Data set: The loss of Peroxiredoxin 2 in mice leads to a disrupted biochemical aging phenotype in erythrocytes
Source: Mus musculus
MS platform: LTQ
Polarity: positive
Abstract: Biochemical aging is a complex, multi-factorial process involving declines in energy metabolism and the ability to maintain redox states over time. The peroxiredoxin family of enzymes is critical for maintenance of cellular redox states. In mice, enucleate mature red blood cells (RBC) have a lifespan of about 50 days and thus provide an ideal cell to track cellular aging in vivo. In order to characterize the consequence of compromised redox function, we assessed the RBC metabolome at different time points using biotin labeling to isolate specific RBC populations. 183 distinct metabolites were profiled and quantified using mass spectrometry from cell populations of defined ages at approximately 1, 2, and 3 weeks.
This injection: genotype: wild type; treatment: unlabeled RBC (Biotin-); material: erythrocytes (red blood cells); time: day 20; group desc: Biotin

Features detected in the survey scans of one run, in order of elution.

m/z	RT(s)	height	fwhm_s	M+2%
747.6	330	5.3e4	8	-
505.3	330	4.7e4	2	-
622.1	330	4.5e4	3	-
482.0	330	3.1e4	2	-
825.6	330	3.0e4	8	-
351.4	330	2.3e4	3	-
666.5	330	1.6e4	3	-
738.2	330	1.4e4	3	-
535.4	330	1.4e4	3	-
652.3	330	1.4e4	3	-
233.1	330	1.2e4	10	-
277.3	330	1.2e4	5	-
850.3	330	5.7e4	2	-
320.2	330	5.3e4	2	-
321.2	330	4.6e4	4	-
647.5	330	2.8e4	3	-
604.3	330	2.8e4	3	-
608.1	330	2.5e4	7	-
650.4	330	2.1e4	3	-
624.4	330	2.0e4	5	-
706.9	330	1.8e4	7	-
692.6	330	1.7e4	2	-
515.5	330	1.6e4	4	-
876.5	330	1.6e4	4	-
848.0	330	1.4e4	5	-
226.3	330	1.1e4	5	-
701.2	330	1.0e4	3	-
494.4	330	1.0e4	3	-
303.2	330	5.6e4	2	-
648.3	330	3.5e4	4	-
212.2	330	2.3e4	11	-
514.3	330	1.5e4	2	-
598.3	330	1.4e4	5	-
656.4	330	1.3e4	4	-
849.3	330	1.1e4	4	-
516.3	331	4.3e4	3	-
560.3	331	3.4e4	3	-
672.6	331	3.2e4	9	-
762.2	331	2.1e4	2	-
719.4	331	1.6e4	4	-
